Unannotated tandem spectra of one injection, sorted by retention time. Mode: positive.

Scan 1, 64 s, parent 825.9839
Ion m/z    norm. int.
=====================
256.941    263
540.143    250
559.586    368
622.028    263
668.978    250
695.923    184
765.001    315
822.030    999
823.015    315
824.010    171

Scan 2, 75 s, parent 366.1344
Ion m/z    norm. int.
=====================
107.015    164
151.099    145
283.128    126
302.165    158
305.864    152
322.209    126
341.183    139
363.338    126
363.994    139
366.138    999

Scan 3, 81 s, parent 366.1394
Ion m/z    norm. int.
=====================
106.050    370
221.168    315
243.097    260
289.156    287
292.160    287
297.173    205
319.150    301
364.297    260
366.144    999

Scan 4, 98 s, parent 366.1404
Ion m/z    norm. int.
=====================
167.070    125
214.017    167
243.097    167
254.883    131
283.125    190
299.010    143
301.141    149
353.105    149
361.229    131
366.137    999

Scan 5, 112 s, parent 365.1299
Ion m/z    norm. int.
=====================
177.117    31
194.014    29
243.098    81
247.080    28
247.218    41
274.026    29
319.154    44
331.158    29
337.160    44
365.135    999

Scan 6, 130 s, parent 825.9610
Ion m/z    norm. int.
=====================
364.111    77
429.057    89
480.563    108
519.144    77
566.119    105
653.368    93
693.943    166
742.239    77
822.015    93
825.964    999

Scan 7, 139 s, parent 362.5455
Ion m/z    norm. int.
=====================
105.034    417
133.064    236
163.073    999
164.079    362
241.159    181
327.736    212
338.873    189
343.154    385
344.144    197
360.836    228

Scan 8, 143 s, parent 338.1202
Ion m/z    norm. int.
=====================
116.993    919
119.091    879
239.236    879
261.162    919
278.146    879
293.112    879
301.053    919
315.156    879
316.159    959
331.229    999

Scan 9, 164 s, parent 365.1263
Ion m/z    norm. int.
=====================
117.094    617
121.041    617
137.060    764
212.075    617
243.094    999
247.043    823
287.886    793
311.148    793
343.940    823
345.129    646

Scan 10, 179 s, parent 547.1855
Ion m/z    norm. int.
=====================
167.070    106
178.063    110
233.077    143
245.022    102
265.010    95
293.129    95
337.105    999
338.106    245
525.985    102
526.989    293

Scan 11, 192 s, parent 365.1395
Ion m/z    norm. int.
=====================
128.988    82
141.098    70
243.090    67
251.201    64
264.108    76
286.081    67
293.133    73
296.129    67
327.319    73
365.136    999

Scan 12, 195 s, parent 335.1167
Ion m/z    norm. int.
=====================
105.034    490
125.064    450
139.048    470
149.061    999
150.063    529
207.127    450
244.148    588
301.961    490
311.195    509
331.668    529

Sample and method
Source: Homo sapiens
Instrument: maXis
This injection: material: skin swab
Study: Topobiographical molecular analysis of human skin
